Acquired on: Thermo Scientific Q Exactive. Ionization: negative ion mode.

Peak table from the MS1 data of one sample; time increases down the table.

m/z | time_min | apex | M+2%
143.071 | 3.08 | 3.7e5 | -
249.022 | 3.08 | 3.3e5 | -
122.976 | 3.08 | 3.0e5 | -
125.007 | 3.08 | 2.6e5 | -
201.077 | 3.08 | 2.5e5 | -
219.087 | 3.08 | 2.3e5 | -
157.050 | 3.08 | 2.1e5 | -
231.087 | 3.08 | 1.8e5 | -
154.966 | 3.08 | 1.7e5 | -
106.981 | 3.08 | 1.4e5 | -
191.020 | 3.08 | 1.3e5 | -
233.103 | 3.08 | 1.2e5 | -
125.004 | 3.08 | 1.1e5 | -
263.113 | 3.08 | 1.1e5 | -
201.040 | 3.08 | 1.1e5 | -
350.109 | 3.08 | 1.0e5 | -
215.056 | 3.08 | 1.0e5 | -
187.025 | 3.08 | 9.3e4 | -
168.981 | 3.08 | 9.2e4 | -
142.051 | 3.08 | 8.7e4 | -
80.965 | 3.08 | 8.1e4 | -
261.098 | 3.08 | 7.7e4 | -
235.082 | 3.08 | 7.6e4 | -
195.033 | 3.08 | 7.6e4 | -
227.937 | 3.08 | 6.9e4 | -
229.108 | 3.08 | 6.7e4 | -
238.091 | 3.08 | 6.3e4 | -
125.097 | 3.08 | 6.1e4 | -
239.023 | 3.08 | 5.4e4 | -
230.103 | 3.08 | 4.9e4 | -
110.036 | 3.08 | 4.8e4 | -
247.119 | 3.08 | 4.6e4 | -
303.108 | 3.08 | 4.5e4 | -
276.054 | 3.08 | 4.1e4 | -
217.035 | 3.08 | 4.0e4 | -
209.049 | 3.08 | 3.8e4 | -
245.066 | 3.08 | 3.8e4 | -
170.046 | 3.08 | 3.5e4 | -
251.018 | 3.08 | 3.5e4 | -
96.009 | 3.08 | 3.4e4 | -
245.114 | 3.08 | 3.4e4 | -
182.046 | 3.08 | 3.3e4 | -
111.082 | 3.08 | 3.2e4 | -
140.035 | 3.09 | 3.6e5 | -
99.006 | 3.09 | 2.2e5 | -
217.072 | 3.09 | 1.3e5 | -
143.035 | 3.09 | 1.2e5 | -
124.991 | 3.09 | 1.1e5 | -
114.020 | 3.09 | 1.0e5 | -
182.997 | 3.09 | 8.8e4 | -
182.009 | 3.09 | 8.1e4 | -
247.082 | 3.09 | 7.1e4 | -
167.002 | 3.09 | 5.6e4 | -
228.088 | 3.09 | 4.9e4 | -
248.023 | 3.09 | 3.9e4 | -
125.036 | 3.09 | 3.9e4 | -
268.049 | 3.09 | 3.6e4 | -
371.020 | 3.09 | 3.4e4 | -
166.994 | 3.09 | 3.3e4 | -
173.082 | 3.09 | 3.7e5 | -
71.013 | 3.09 | 3.5e5 | -
96.960 | 3.09 | 3.0e5 | -
96.045 | 3.09 | 2.1e5 | -
148.024 | 3.09 | 1.6e5 | -
94.030 | 3.09 | 1.2e5 | -
278.070 | 3.09 | 1.1e5 | -
220.028 | 3.09 | 1.0e5 | -
86.025 | 3.09 | 8.3e4 | -
207.956 | 3.09 | 7.6e4 | -
209.012 | 3.09 | 6.1e4 | -
117.010 | 3.09 | 5.3e4 | -
194.997 | 3.09 | 5.2e4 | -
257.103 | 3.09 | 5.2e4 | -
246.005 | 3.09 | 5.0e4 | -
188.101 | 3.09 | 4.8e4 | -
273.098 | 3.09 | 4.7e4 | -
349.038 | 3.09 | 4.5e4 | -
233.066 | 3.09 | 4.2e4 | -
319.140 | 3.09 | 4.1e4 | -
225.023 | 3.09 | 4.1e4 | -
171.030 | 3.09 | 4.1e4 | -
149.027 | 3.09 | 3.8e4 | -
175.061 | 3.11 | 3.8e5 | -
158.009 | 3.11 | 2.1e5 | -
184.025 | 3.11 | 1.7e5 | -
203.092 | 3.11 | 1.4e5 | -
203.056 | 3.11 | 1.3e5 | -
191.056 | 3.11 | 1.2e5 | -
210.008 | 3.11 | 5.9e4 | -
108.046 | 3.11 | 5.9e4 | -
166.018 | 3.11 | 5.5e4 | -
200.986 | 3.11 | 4.7e4 | -
155.035 | 3.11 | 3.6e4 | -
137.987 | 3.11 | 3.5e4 | -
130.040 | 3.12 | 3.5e5 | -
106.041 | 3.12 | 1.1e5 | -
229.144 | 3.12 | 3.2e4 | -
173.045 | 3.13 | 3.1e5 | -
202.072 | 3.13 | 1.8e5 | -
254.034 | 3.13 | 1.7e5 | -
145.070 | 3.13 | 1.5e5 | -
83.049 | 3.13 | 6.8e4 | -
224.131 | 3.13 | 5.5e4 | -
121.072 | 3.13 | 4.7e4 | -
150.023 | 3.13 | 1.0e5 | -
165.040 | 3.13 | 9.8e4 | -
135.895 | 3.13 | 9.5e4 | -
161.009 | 3.13 | 4.5e4 | -
209.030 | 3.13 | 3.2e4 | -
136.892 | 3.14 | 2.7e5 | -
147.030 | 3.14 | 1.2e5 | -
118.014 | 3.14 | 9.5e4 | -
169.050 | 3.14 | 4.8e4 | -
76.970 | 3.15 | 8.9e4 | -
124.040 | 3.15 | 3.5e4 | -
138.971 | 3.16 | 1.8e5 | -
95.980 | 3.16 | 5.3e4 | -
519.347 | 3.16 | 3.6e4 | -
132.900 | 3.16 | 3.6e4 | -
113.989 | 3.16 | 3.2e4 | -
114.936 | 3.17 | 1.5e5 | -
430.390 | 3.17 | 9.7e4 | -
83.001 | 3.17 | 5.4e4 | -
402.359 | 3.17 | 4.6e4 | -
158.127 | 3.17 | 4.4e4 | -
125.061 | 3.18 | 5.3e4 | -
137.072 | 3.18 | 4.7e4 | -
146.054 | 3.18 | 4.6e4 | -
118.023 | 3.18 | 4.3e4 | -
252.073 | 3.18 | 3.6e4 | -
72.009 | 3.18 | 3.5e4 | -
297.153 | 3.19 | 2.8e5 | -
99.045 | 3.19 | 1.9e5 | -
281.248 | 3.19 | 1.2e5 | -
460.330 | 3.19 | 4.7e4 | -
253.144 | 3.19 | 3.8e4 | -
213.052 | 3.19 | 3.5e4 | -
345.155 | 3.19 | 3.3e4 | -
329.160 | 3.19 | 3.3e4 | -
226.075 | 3.20 | 1.7e5 | -
293.176 | 3.20 | 1.5e5 | -
181.966 | 3.20 | 1.0e5 | -
312.172 | 3.20 | 9.3e4 | -
185.155 | 3.20 | 6.7e4 | -
271.228 | 3.20 | 5.1e4 | -
141.092 | 3.20 | 4.6e4 | -
200.174 | 3.20 | 4.1e4 | -
327.181 | 3.20 | 4.1e4 | -
78.959 | 3.20 | 3.3e4 | -
163.076 | 3.20 | 3.3e4 | -
213.186 | 3.21 | 4.9e4 | -
131.084 | 3.22 | 2.0e5 | -
269.212 | 3.23 | 7.3e4 | -
180.033 | 3.23 | 5.8e4 | -
196.011 | 3.23 | 5.7e4 | -
155.108 | 3.23 | 4.0e4 | -
313.165 | 3.23 | 3.8e4 | -
87.045 | 3.24 | 1.9e5 | -
132.094 | 3.24 | 1.0e5 | -
299.202 | 3.24 | 9.5e4 | -
297.243 | 3.24 | 7.8e4 | -
283.164 | 3.25 | 4.7e4 | -
253.217 | 3.25 | 4.3e4 | -
375.202 | 3.25 | 3.5e4 | -
188.046 | 3.26 | 5.3e4 | -
112.052 | 3.26 | 3.2e4 | -
129.075 | 3.27 | 4.6e4 | -
101.061 | 3.28 | 2.2e5 | -
136.991 | 3.28 | 7.9e4 | -
119.947 | 3.28 | 5.6e4 | -
226.012 | 3.28 | 4.1e4 | -
157.123 | 3.29 | 3.7e5 | -
131.071 | 3.29 | 1.6e5 | -
140.964 | 3.30 | 9.4e4 | -
241.217 | 3.30 | 5.3e4 | -
105.046 | 3.30 | 4.1e4 | -
130.957 | 3.30 | 3.8e4 | -
340.924 | 3.30 | 3.2e4 | -
120.035 | 3.31 | 5.0e4 | -
269.248 | 3.31 | 3.8e4 | -
170.080 | 3.31 | 3.7e4 | -
294.093 | 3.31 | 3.2e4 | -
326.188 | 3.32 | 7.7e4 | -
99.020 | 3.32 | 3.2e4 | -
176.984 | 3.33 | 3.4e4 | -
301.217 | 3.34 | 8.1e4 | -
213.094 | 3.34 | 6.0e4 | -
130.041 | 3.35 | 1.1e5 | -
295.264 | 3.35 | 3.5e4 | -
82.030 | 3.36 | 1.4e5 | -
183.963 | 3.36 | 3.7e4 | -
156.998 | 3.37 | 9.8e4 | -
199.170 | 3.38 | 2.5e5 | -
157.006 | 3.38 | 3.8e4 | -
239.087 | 3.39 | 8.1e4 | -
136.017 | 3.39 | 8.0e4 | -
339.200 | 3.39 | 7.4e4 | -
221.155 | 3.39 | 3.4e4 | -
393.213 | 3.39 | 3.3e4 | -
298.156 | 3.40 | 4.5e4 | -
259.073 | 3.40 | 3.3e4 | -
241.156 | 3.40 | 3.3e4 | -
143.108 | 3.41 | 2.9e5 | -
120.987 | 3.41 | 4.2e4 | -
255.196 | 3.41 | 4.1e4 | -
156.001 | 3.42 | 1.4e5 | -
346.260 | 3.42 | 3.5e4 | -
164.984 | 3.43 | 6.0e4 | -
238.095 | 3.44 | 1.6e5 | -
319.094 | 3.44 | 4.3e4 | -
242.078 | 3.44 | 4.2e4 | -
126.056 | 3.45 | 1.8e5 | -
117.929 | 3.45 | 6.1e4 | -
115.921 | 3.45 | 4.2e4 | -
379.197 | 3.45 | 3.8e4 | -
253.031 | 3.46 | 3.9e4 | -
362.106 | 3.46 | 3.6e4 | -
140.994 | 3.47 | 3.5e4 | -
150.039 | 3.48 | 1.0e5 | -
142.925 | 3.48 | 6.1e4 | -
277.084 | 3.48 | 4.0e4 | -
194.906 | 3.49 | 1.4e5 | -
205.160 | 3.49 | 6.5e4 | -
156.005 | 3.49 | 6.4e4 | -
211.134 | 3.49 | 5.1e4 | -
163.988 | 3.49 | 3.3e4 | -
141.070 | 3.50 | 1.7e5 | -
161.936 | 3.50 | 5.8e4 | -
149.061 | 3.50 | 5.1e4 | -
121.072 | 3.50 | 3.9e4 | -
78.919 | 3.52 | 3.7e4 | -
295.040 | 3.52 | 3.5e4 | -
158.939 | 3.53 | 2.5e5 | -
129.092 | 3.53 | 1.3e5 | -
159.939 | 3.54 | 1.5e5 | -
149.047 | 3.54 | 1.4e5 | -
227.202 | 3.54 | 1.0e5 | -
230.047 | 3.54 | 9.1e4 | -
171.139 | 3.55 | 2.1e5 | -
124.051 | 3.55 | 1.8e5 | -
115.077 | 3.56 | 2.7e5 | -
80.917 | 3.58 | 4.6e4 | -
250.145 | 3.58 | 3.6e4 | -
243.010 | 3.60 | 6.0e4 | -
206.942 | 3.60 | 5.3e4 | -
83.050 | 3.61 | 3.2e4 | -
143.991 | 3.63 | 3.5e4 | -
164.058 | 3.64 | 7.7e4 | -
123.963 | 3.68 | 1.6e5 | -
165.034 | 3.70 | 3.1e5 | -
140.963 | 3.72 | 1.7e5 | -
181.009 | 3.72 | 3.7e4 | -
130.040 | 3.73 | 3.1e5 | -
123.964 | 3.74 | 1.7e5 | -
83.001 | 3.74 | 5.5e4 | -
177.092 | 3.74 | 4.2e4 | -
79.957 | 3.75 | 3.8e5 | -
130.135 | 3.75 | 2.7e5 | -
113.989 | 3.76 | 3.2e4 | -
141.070 | 3.77 | 1.7e5 | -
83.049 | 3.77 | 6.0e4 | -
121.072 | 3.77 | 3.9e4 | -
176.093 | 3.79 | 1.2e5 | -
124.051 | 3.82 | 3.2e5 | -
272.007 | 3.82 | 4.3e4 | -
140.963 | 3.83 | 1.8e5 | -
120.987 | 3.83 | 4.1e4 | -
130.135 | 3.85 | 1.7e5 | -
521.033 | 3.85 | 7.3e4 | -
341.979 | 3.85 | 3.4e4 | -
105.019 | 3.85 | 3.3e4 | -
150.023 | 3.86 | 1.4e5 | -
543.015 | 3.86 | 5.7e4 | -
180.144 | 3.86 | 4.4e4 | -
116.112 | 3.86 | 4.4e4 | -
353.007 | 3.86 | 3.6e4 | -
119.050 | 3.87 | 9.9e4 | -
499.051 | 3.87 | 5.9e4 | -
125.007 | 3.88 | 3.3e5 | -
251.071 | 3.88 | 1.5e5 | -
418.000 | 3.88 | 1.0e5 | -
81.953 | 3.88 | 8.6e4 | -
273.000 | 3.88 | 7.7e4 | -
419.957 | 3.88 | 6.2e4 | -
564.997 | 3.88 | 4.6e4 | -
137.987 | 3.88 | 4.3e4 | -
182.071 | 3.88 | 3.2e4 | -
401.946 | 3.88 | 3.2e4 | -
125.004 | 3.89 | 1.5e5 | -
106.981 | 3.89 | 1.3e5 | -
122.025 | 3.89 | 8.1e4 | -
181.135 | 3.89 | 7.7e4 | -
187.003 | 3.89 | 3.5e4 | -
108.022 | 3.89 | 3.2e4 | -
183.005 | 3.90 | 3.4e5 | -
124.991 | 3.90 | 1.4e5 | -
164.035 | 3.91 | 3.4e5 | -
163.040 | 3.91 | 1.2e5 | -
125.014 | 3.91 | 3.7e4 | -
80.965 | 3.91 | 3.3e4 | -
140.964 | 3.92 | 1.9e5 | -
208.025 | 3.92 | 6.0e4 | -
187.072 | 3.92 | 4.2e4 | -
193.025 | 3.93 | 4.1e4 | -
124.051 | 3.95 | 3.3e5 | -
130.134 | 3.95 | 9.6e4 | -
310.996 | 3.95 | 5.1e4 | -
182.922 | 3.95 | 3.3e4 | -
116.112 | 3.96 | 5.4e4 | -
124.051 | 3.99 | 3.4e5 | -
141.071 | 3.99 | 2.0e5 | -
262.069 | 3.99 | 8.9e4 | -
148.040 | 4.00 | 6.4e4 | -
130.039 | 4.02 | 1.1e5 | -
120.987 | 4.02 | 3.9e4 | -
83.050 | 4.03 | 3.6e4 | -
123.963 | 4.04 | 2.5e5 | -
211.000 | 4.04 | 1.6e5 | -
327.063 | 4.06 | 5.4e4 | -
180.030 | 4.08 | 1.2e5 | -
83.049 | 4.08 | 5.3e4 | -
141.070 | 4.09 | 2.2e5 | -
121.072 | 4.09 | 3.9e4 | -
140.963 | 4.15 | 2.2e5 | -
168.013 | 4.19 | 4.9e4 | -
124.052 | 4.21 | 2.0e5 | -
116.112 | 4.21 | 1.3e5 | -
164.000 | 4.22 | 4.4e4 | -
140.963 | 4.24 | 2.5e5 | -
116.032 | 4.25 | 1.4e5 | -
182.922 | 4.25 | 9.1e4 | -
225.052 | 4.26 | 3.4e4 | -
83.050 | 4.27 | 3.3e4 | -
226.012 | 4.29 | 3.3e4 | -
224.031 | 4.30 | 4.0e4 | -
222.016 | 4.31 | 2.4e5 | -
196.054 | 4.32 | 4.2e4 | -
148.906 | 4.33 | 1.2e5 | -
210.016 | 4.33 | 7.5e4 | -
163.015 | 4.33 | 3.7e4 | -
166.014 | 4.34 | 2.6e5 | -
213.015 | 4.34 | 7.2e4 | -
253.031 | 4.34 | 4.8e4 | -
165.038 | 4.36 | 1.5e5 | -
161.884 | 4.36 | 3.9e4 | -
141.071 | 4.37 | 2.5e5 | -
114.936 | 4.37 | 1.8e5 | -
105.961 | 4.37 | 6.0e4 | -
195.077 | 4.37 | 5.1e4 | -
222.096 | 4.37 | 4.9e4 | -
130.135 | 4.37 | 4.6e4 | -
137.987 | 4.37 | 3.7e4 | -
255.026 | 4.37 | 3.2e4 | -
146.025 | 4.38 | 6.9e4 | -
110.025 | 4.38 | 6.1e4 | -
120.979 | 4.38 | 5.4e4 | -
247.119 | 4.38 | 4.8e4 | -
121.072 | 4.38 | 4.2e4 | -
123.963 | 4.39 | 3.8e5 | -
124.052 | 4.39 | 2.1e5 | -
121.972 | 4.39 | 1.3e5 | -
233.103 | 4.39 | 1.1e5 | -
167.071 | 4.39 | 5.3e4 | -
368.156 | 4.39 | 4.0e4 | -
196.025 | 4.39 | 3.9e4 | -
118.030 | 4.39 | 3.8e4 | -
83.050 | 4.39 | 3.8e4 | -
269.139 | 4.39 | 3.8e4 | -
151.076 | 4.39 | 3.3e4 | -
165.030 | 4.40 | 1.0e5 | -
111.045 | 4.40 | 8.7e4 | -
98.949 | 4.40 | 4.5e4 | -
153.092 | 4.40 | 4.4e4 | -
116.112 | 4.41 | 3.6e5 | -
127.040 | 4.41 | 1.6e5 | -
95.025 | 4.41 | 1.1e5 | -
275.114 | 4.41 | 7.4e4 | -
119.947 | 4.41 | 5.1e4 | -
109.030 | 4.41 | 4.1e4 | -
138.056 | 4.41 | 3.5e4 | -
114.056 | 4.42 | 3.5e5 | -
379.197 | 4.42 | 5.9e4 | -
391.197 | 4.42 | 5.6e4 | -
421.244 | 4.42 | 5.5e4 | -
155.083 | 4.42 | 5.4e4 | -
83.050 | 4.42 | 4.9e4 | -
87.020 | 4.42 | 3.8e4 | -
119.934 | 4.42 | 3.7e4 | -
319.140 | 4.42 | 3.5e4 | -
179.038 | 4.43 | 3.7e5 | -
138.988 | 4.43 | 3.4e5 | -
155.071 | 4.43 | 3.1e5 | -
124.984 | 4.43 | 2.0e5 | -
125.004 | 4.43 | 1.3e5 | -
317.160 | 4.43 | 1.1e5 | -
184.098 | 4.43 | 8.5e4 | -
347.171 | 4.43 | 7.0e4 | -
95.050 | 4.43 | 6.7e4 | -
133.992 | 4.43 | 5.8e4 | -
201.049 | 4.43 | 5.1e4 | -
